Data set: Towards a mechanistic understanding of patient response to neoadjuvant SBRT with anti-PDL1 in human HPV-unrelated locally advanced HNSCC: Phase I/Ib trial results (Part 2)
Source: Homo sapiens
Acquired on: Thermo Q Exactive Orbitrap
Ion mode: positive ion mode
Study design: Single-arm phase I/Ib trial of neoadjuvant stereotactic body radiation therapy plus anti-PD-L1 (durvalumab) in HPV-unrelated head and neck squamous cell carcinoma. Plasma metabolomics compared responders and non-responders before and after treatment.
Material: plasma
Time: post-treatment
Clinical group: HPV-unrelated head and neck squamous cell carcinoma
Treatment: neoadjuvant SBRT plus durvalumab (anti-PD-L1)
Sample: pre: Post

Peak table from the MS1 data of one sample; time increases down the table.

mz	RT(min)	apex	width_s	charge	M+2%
176.991	4.03	8.9e4	3	-	-
151.097	4.03	5.7e4	3	-	-
104.071	4.03	5.6e4	2	-	-
120.025	4.04	2.3e5	2	-	-
105.520	4.04	1.5e5	9	-	-
144.043	4.04	9.3e4	21	-	-
192.990	4.04	9.1e4	17	-	-
167.991	4.05	1.2e5	4	-	-
100.932	4.05	7.4e4	3	-	-
224.076	4.05	2.4e5	14	-	-
303.883	4.05	7.0e4	2	-	-
108.523	4.05	6.6e4	5	-	-
99.531	4.05	6.0e4	3	-	-
84.057	4.06	3.7e5	2	-	-
133.033	4.06	2.5e5	6	-	-
138.480	4.06	2.5e5	10	-	-
138.991	4.06	1.6e5	5	-	-
109.969	4.06	7.3e4	7	-	-
172.996	4.06	7.2e4	17	-	-
204.967	4.06	5.1e4	4	-	-
266.122	4.06	4.7e4	2	-	-
181.996	4.06	8.1e4	8	-	-
96.961	4.07	2.5e5	9	-	-
204.024	4.07	1.6e5	10	-	-
247.467	4.07	8.2e4	3	-	-
205.045	4.07	1.1e5	14	-	-
94.547	4.07	6.4e4	3	-	-
138.980	4.09	8.3e4	4	-	-
238.462	4.09	4.5e4	2	-	-
142.997	4.10	4.6e4	4	-	-
290.912	4.10	4.6e4	26	-	-
164.995	4.10	9.8e4	18	-	-
121.971	4.10	8.0e4	14	-	-
314.854	4.10	6.2e4	6	-	-
169.484	4.10	5.8e4	2	-	-
210.024	4.11	3.4e5	16	-	-
197.992	4.11	3.2e5	19	-	-
307.889	4.11	2.3e5	16	-	-
306.891	4.11	2.1e5	12	-	-
162.002	4.11	1.5e5	14	-	-
133.033	4.11	1.3e5	3	-	-
188.998	4.11	1.3e5	14	-	-
189.997	4.11	1.2e5	17	-	-
332.917	4.11	1.1e5	13	-	-
217.998	4.11	9.9e4	17	-	-
315.929	4.11	9.9e4	19	-	-
159.964	4.11	9.0e4	9	-	-
215.010	4.11	8.3e4	14	-	-
191.993	4.11	8.1e4	14	-	-
193.006	4.11	7.2e4	9	-	-
308.887	4.11	7.1e4	14	-	-
88.503	4.11	6.6e4	3	-	-
277.965	4.11	6.5e4	11	-	-
270.899	4.11	6.4e4	4	-	-
150.988	4.12	6.3e4	3	-	-
243.999	4.12	5.5e4	5	-	-
219.981	4.12	4.7e4	5	-	-
84.057	4.13	3.0e5	3	-	-
276.896	4.13	1.6e5	22	-	-
161.003	4.13	1.5e5	14	-	-
129.954	4.13	8.2e4	7	-	-
371.020	4.13	6.5e4	6	-	-
180.034	4.13	5.3e4	10	-	-
203.971	4.13	4.5e4	2	-	-
200.991	4.13	1.5e5	13	-	-
241.998	4.13	9.5e4	18	-	-
184.961	4.13	8.3e4	18	-	-
167.991	4.14	7.6e4	6	-	-
342.015	4.14	7.1e4	5	-	-
164.001	4.14	5.8e4	8	-	-
169.006	4.14	5.2e4	3	-	-
378.041	4.14	4.7e4	4	-	-
185.115	4.14	1.3e5	20	-	-
297.861	4.14	1.3e5	20	-	-
163.998	4.14	1.1e5	15	-	-
296.862	4.14	9.2e4	18	-	-
236.938	4.14	6.3e4	16	-	-
101.011	4.14	6.3e4	8	-	-
299.858	4.14	5.8e4	3	-	-
191.996	4.14	5.8e4	3	-	-
199.180	4.14	5.8e4	4	-	-
228.986	4.14	5.6e4	7	-	-
107.517	4.14	5.3e4	2	-	-
142.123	4.14	5.2e4	4	-	-
108.523	4.14	3.7e4	2	-	-
120.025	4.15	2.5e5	2	-	-
214.003	4.15	1.6e5	19	-	-
149.966	4.15	6.0e4	12	-	-
252.936	4.15	5.6e4	7	-	-
156.966	4.16	1.7e5	29	-	-
316.927	4.16	7.5e4	13	-	-
230.982	4.16	6.5e4	23	-	-
187.960	4.16	5.1e4	6	-	-
251.928	4.16	5.0e4	3	-	-
164.981	4.16	4.7e4	2	-	-
159.965	4.17	6.0e4	18	-	-
191.956	4.18	6.5e4	14	-	-
91.507	4.18	1.1e5	5	-	-
151.980	4.18	3.8e4	3	-	-
84.057	4.19	2.4e5	8	-	-
243.497	4.20	4.4e4	3	-	-
278.897	4.21	1.0e5	20	-	-
356.009	4.21	8.9e4	23	-	-
258.886	4.21	4.6e4	4	-	-
310.022	4.21	4.4e4	10	-	-
244.497	4.21	3.7e4	3	-	-
208.029	4.21	3.5e4	2	-	-
187.126	4.21	3.5e4	4	-	-
90.008	4.21	1.3e5	4	-	-
363.035	4.21	5.1e4	6	-	-
359.007	4.21	4.6e4	7	-	-
75.935	4.21	4.3e4	3	-	-
130.050	4.21	3.8e4	2	-	-
348.014	4.22	5.2e4	14	-	-
189.959	4.24	2.1e5	21	-	-
249.943	4.24	6.6e4	13	-	-
187.931	4.24	5.1e4	6	-	-
205.009	4.24	4.5e4	3	-	-
212.944	4.24	3.6e4	5	-	-
135.927	4.24	3.4e4	1	-	-
236.956	4.24	8.0e4	29	-	-
305.919	4.24	7.2e4	20	-	-
90.008	4.25	9.9e4	5	-	-
238.004	4.25	5.2e4	11	-	-
354.285	4.25	4.7e4	11	-	-
209.946	4.25	4.1e4	8	-	-
127.075	4.25	3.7e4	2	-	-
130.533	4.25	2.8e5	1	-	-
142.123	4.25	4.5e4	9	-	-
210.009	4.25	4.3e4	10	-	-
221.976	4.25	4.3e4	4	-	-
238.952	4.25	3.7e4	2	-	-
237.954	4.26	9.5e4	33	-	-
355.011	4.28	1.1e5	22	-	-
383.982	4.28	8.1e4	24	-	-
96.044	4.28	3.9e4	8	-	-
127.075	4.28	3.8e4	2	-	-
172.152	4.28	3.7e4	8	-	-
128.971	4.28	3.6e4	6	-	-
203.971	4.29	3.7e4	3	-	-
100.014	4.30	1.5e5	6	-	-
157.086	4.30	5.0e4	2	-	-
181.996	4.30	3.6e4	2	-	-
100.039	4.31	4.5e4	4	-	-
357.008	4.31	6.4e4	17	-	-
314.854	4.31	3.9e4	4	-	-
280.931	4.31	3.3e4	3	-	-
146.961	4.32	3.8e4	6	-	-
127.074	4.32	3.7e4	11	-	-
302.921	4.33	5.3e4	2	-	-
217.985	4.33	5.1e4	3	-	-
269.902	4.33	4.9e4	25	-	-
159.006	4.33	3.8e4	4	-	-
165.994	4.34	4.0e4	4	-	-
308.897	4.34	3.9e4	9	-	-
115.087	4.34	4.0e4	2	-	-
291.890	4.34	3.7e4	4	-	-
212.986	4.34	3.6e4	3	-	-
359.007	4.34	3.6e4	3	-	-
310.022	4.34	3.5e4	18	-	-
187.126	4.35	4.2e4	6	-	-
351.019	4.35	4.1e4	14	-	-
123.044	4.35	3.7e4	3	-	-
238.952	4.35	3.6e4	3	-	-
72.044	4.37	3.8e4	5	-	-
173.081	4.37	3.5e4	3	-	-
284.910	4.37	3.2e4	5	-	-
142.086	4.37	3.0e4	4	-	-
116.107	4.38	3.3e4	5	-	-
132.035	4.38	1.2e5	3	-	-
488.961	4.38	3.7e4	13	-	-
142.123	4.38	3.2e4	8	-	-
207.985	4.38	2.9e4	2	-	-
114.066	4.39	3.2e4	3	-	-
159.006	4.40	3.7e4	25	-	-
146.961	4.40	3.3e4	15	-	-
183.985	4.40	3.9e4	3	-	-
79.997	4.40	3.5e4	24	-	-
194.118	4.40	3.2e4	4	-	-
163.075	4.40	2.9e4	2	-	-
187.931	4.41	4.5e4	8	-	-
86.084	4.41	4.2e4	27	-	-
354.285	4.41	3.7e4	17	-	-
128.971	4.41	3.6e4	18	-	-
359.007	4.41	2.8e4	4	-	-
126.103	4.41	1.4e5	15	-	-
294.883	4.41	4.7e4	7	-	-
117.102	4.41	4.4e4	12	-	-
354.932	4.41	3.9e4	6	-	-
128.107	4.41	3.8e4	19	-	-
274.902	4.41	3.6e4	5	-	-
116.082	4.41	2.8e4	6	-	-
235.169	4.42	3.6e4	10	-	-
208.039	4.43	3.9e4	2	-	-
176.927	4.44	3.4e4	3	-	-
238.004	4.44	3.3e4	3	-	-
182.018	4.44	3.3e4	2	-	-
153.127	4.44	3.1e4	5	-	-
315.929	4.44	3.9e4	8	-	-
114.066	4.44	3.4e4	21	-	-
